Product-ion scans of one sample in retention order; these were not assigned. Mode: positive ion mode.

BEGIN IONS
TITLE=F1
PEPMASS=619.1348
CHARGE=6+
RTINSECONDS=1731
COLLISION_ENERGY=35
590.414 108
680.681 95
688.745 435
692.184 239
693.373 86
708.403 784
709.005 164
711.942 999
1955.211 235
1961.876 193
1977.715 84
1982.112 94
1983.782 156
1999.418 113
END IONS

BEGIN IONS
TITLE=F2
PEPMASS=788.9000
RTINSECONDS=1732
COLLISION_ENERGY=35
599.272 134
629.900 274
685.220 999
693.866 179
694.524 459
702.696 125
735.911 138
743.527 91
744.515 521
745.135 253
753.521 113
771.559 129
774.091 148
780.178 388
END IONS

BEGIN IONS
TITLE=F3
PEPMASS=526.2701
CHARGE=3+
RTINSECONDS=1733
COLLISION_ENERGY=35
457.002 214
457.736 120
463.178 999
468.841 298
491.164 153
514.681 270
573.938 133
594.738 89
610.214 117
629.654 430
638.600 624
685.175 358
693.886 418
694.527 194
END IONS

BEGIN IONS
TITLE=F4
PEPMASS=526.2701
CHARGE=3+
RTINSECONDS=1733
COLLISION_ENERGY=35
457.032 388
463.012 999
468.988 238
490.791 134
496.735 242
502.794 165
629.467 130
630.078 160
638.431 462
639.088 290
684.719 108
685.384 188
694.024 477
702.612 127
END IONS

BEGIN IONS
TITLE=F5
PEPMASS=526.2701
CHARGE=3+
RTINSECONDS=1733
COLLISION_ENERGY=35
457.084 228
462.919 999
463.564 516
468.904 380
496.919 256
502.943 166
514.723 169
520.537 203
629.712 303
638.621 743
639.718 144
685.242 266
694.137 677
695.235 164
END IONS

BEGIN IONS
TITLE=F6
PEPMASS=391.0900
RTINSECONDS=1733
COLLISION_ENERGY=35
149.024 801
166.950 420
181.044 148
278.995 999
372.724 101
373.427 53
END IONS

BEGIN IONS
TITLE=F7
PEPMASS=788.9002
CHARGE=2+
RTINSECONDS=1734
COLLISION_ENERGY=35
443.680 396
534.697 141
612.361 134
671.254 203
672.335 189
685.093 999
693.663 491
694.602 377
726.405 262
747.768 251
780.109 320
816.613 150
826.580 191
1069.546 169
END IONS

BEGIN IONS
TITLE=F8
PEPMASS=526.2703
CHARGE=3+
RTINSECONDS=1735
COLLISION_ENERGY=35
457.047 200
463.063 999
468.846 348
496.780 167
503.082 170
514.766 215
520.428 292
629.607 229
630.461 128
638.682 688
685.252 209
694.005 473
695.168 181
702.770 155
END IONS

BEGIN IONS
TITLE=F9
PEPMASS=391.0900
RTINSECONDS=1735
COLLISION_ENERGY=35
148.988 957
166.960 447
228.117 61
231.043 31
260.315 279
261.008 135
278.948 999
326.870 32
345.352 44
367.845 44
373.082 255
END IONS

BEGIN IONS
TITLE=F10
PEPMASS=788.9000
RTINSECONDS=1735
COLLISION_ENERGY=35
369.341 260
610.055 165
623.673 247
629.692 370
640.965 193
685.150 999
693.973 681
697.000 188
735.944 298
742.290 157
743.515 223
744.553 487
745.297 162
780.128 518
END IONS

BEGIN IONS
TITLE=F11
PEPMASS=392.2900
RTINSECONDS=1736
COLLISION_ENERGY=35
148.985 999
150.002 167
166.982 202
195.166 232
212.785 158
278.865 372
279.943 423
303.105 252
345.923 91
347.395 80
358.236 100
372.124 96
374.101 237
375.352 200
END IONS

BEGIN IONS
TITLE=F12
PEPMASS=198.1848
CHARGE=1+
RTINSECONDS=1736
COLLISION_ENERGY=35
69.058 386
80.940 317
83.070 596
85.998 377
92.972 431
97.046 999
99.991 777
106.933 497
110.849 773
121.044 465
124.887 403
127.997 395
156.916 735
180.127 905
END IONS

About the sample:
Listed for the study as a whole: food metagenome, blank sample
Instrument: LTQ-FT (Thermo Fisher Scientific)
This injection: food: Tofu; organism: food metagenome
Study: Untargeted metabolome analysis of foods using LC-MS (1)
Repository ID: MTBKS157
